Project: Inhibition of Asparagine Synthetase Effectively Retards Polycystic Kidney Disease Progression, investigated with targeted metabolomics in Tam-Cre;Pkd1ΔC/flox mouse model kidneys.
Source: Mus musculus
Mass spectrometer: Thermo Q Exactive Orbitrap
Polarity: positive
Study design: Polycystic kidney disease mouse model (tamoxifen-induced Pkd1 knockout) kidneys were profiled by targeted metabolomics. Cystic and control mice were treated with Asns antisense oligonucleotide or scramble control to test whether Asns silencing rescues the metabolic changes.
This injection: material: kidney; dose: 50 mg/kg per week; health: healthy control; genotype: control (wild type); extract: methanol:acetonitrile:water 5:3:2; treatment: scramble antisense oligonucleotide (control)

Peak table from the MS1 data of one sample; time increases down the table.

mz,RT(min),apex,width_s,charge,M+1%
99.092,2.90,4.1e5,1,-,-
151.098,2.90,3.1e5,8,-,-
368.262,2.90,1.4e5,2,1,23
85.077,2.90,1.1e5,2,-,-
232.182,2.90,7.1e4,2,-,-
628.500,2.91,1.3e5,4,1,29
584.473,2.92,2.8e5,4,1,38
399.358,2.92,9.3e4,6,-,-
87.092,2.93,1.5e6,2,-,-
126.103,2.93,1.0e6,2,-,-
113.107,2.93,2.7e5,2,-,-
140.118,2.93,2.0e5,2,-,-
125.107,2.93,1.5e5,2,-,-
142.098,2.93,1.5e5,2,-,-
114.103,2.93,1.2e5,2,-,-
119.082,2.93,8.3e4,2,-,-
139.098,2.93,7.3e4,6,-,-
101.035,2.93,7.0e5,2,-,-
107.061,2.93,2.3e5,2,-,-
117.066,2.93,1.0e5,6,-,-
123.079,2.93,9.5e5,2,-,-
100.063,2.93,2.5e5,2,-,-
96.068,2.93,2.2e5,2,-,-
256.263,2.93,1.9e5,2,1,21
108.068,2.93,1.8e5,2,-,-
135.079,2.93,1.6e5,2,-,-
121.064,2.93,1.2e5,2,-,-
149.095,2.93,1.2e5,2,-,-
540.447,2.94,5.6e5,4,1,28
545.402,2.94,9.7e4,3,-,-
678.470,2.94,7.7e4,17,-,-
76.039,2.94,1.9e5,3,-,-
462.298,2.94,8.1e4,5,-,-
496.421,2.95,9.9e5,4,1,25
501.376,2.95,2.1e5,4,1,30
714.214,2.95,1.3e5,15,1,59
68.049,2.95,7.1e4,2,-,-
716.552,2.95,1.5e5,2,1,51
457.350,2.96,5.5e5,4,1,25
452.395,2.96,1.2e6,4,1,24
454.293,2.96,9.3e4,5,-,-
408.368,2.97,1.1e6,4,1,23
672.526,2.97,2.5e5,2,1,36
282.279,2.97,1.4e5,2,-,-
98.512,2.97,9.0e5,2,-,-
413.324,2.97,4.3e5,4,1,21
391.342,2.97,2.4e5,4,1,27
111.020,2.98,6.3e5,5,-,-
347.316,2.98,1.2e5,4,-,-
364.342,2.98,5.4e5,4,1,21
628.500,2.98,3.6e5,2,1,34
369.297,2.98,3.5e5,4,1,21
589.429,2.99,8.5e4,2,-,-
584.473,3.00,5.3e5,2,1,34
330.246,3.00,1.3e6,2,1,18
540.447,3.02,6.3e5,2,1,33
545.403,3.02,1.1e5,2,1,29
496.421,3.03,5.4e5,2,1,28
501.376,3.03,1.8e5,2,1,30
125.107,3.03,1.3e5,3,-,-
612.427,3.04,7.0e4,2,-,-
354.337,3.04,8.0e4,2,-,-
457.350,3.05,3.3e5,2,1,28
226.180,3.05,2.1e5,2,-,-
228.196,3.05,1.5e5,2,-,-
209.154,3.05,9.5e4,2,-,-
99.092,3.05,3.3e5,3,-,-
160.074,3.05,2.0e5,2,-,-
597.751,3.05,8.3e4,2,3,104
312.362,3.05,7.3e4,11,-,-
110.071,3.06,1.2e6,3,-,-
163.098,3.06,9.4e5,3,-,-
136.087,3.06,4.3e5,2,-,-
161.082,3.06,3.7e5,2,-,-
96.068,3.06,3.5e5,1,-,-
413.324,3.06,3.3e5,2,-,-
129.066,3.06,2.7e5,3,-,-
177.113,3.06,1.8e5,2,-,-
138.066,3.06,1.8e5,2,-,-
135.079,3.06,1.7e5,5,-,-
409.372,3.06,1.4e5,2,-,-
137.082,3.06,1.2e5,3,-,-
583.076,3.06,9.5e4,2,3,107
134.071,3.06,9.3e4,2,-,-
204.124,3.06,7.3e4,3,-,-
356.262,3.06,8.2e5,2,1,25
98.512,3.06,8.1e5,9,-,-
104.107,3.06,1.3e5,2,-,-
364.342,3.07,3.5e5,2,-,-
111.020,3.08,5.8e5,6,-,-
369.297,3.08,3.0e5,2,1,20
347.316,3.08,1.9e5,3,1,21
553.725,3.08,9.9e4,2,-,-
429.373,3.09,1.3e5,8,1,31
754.536,3.09,9.8e4,2,-,-
568.400,3.09,8.4e4,3,3,144
480.308,3.09,8.0e4,3,-,-
812.558,3.09,7.4e4,2,1,47
700.453,3.09,7.3e4,2,-,-
800.558,3.09,6.8e4,3,1,52
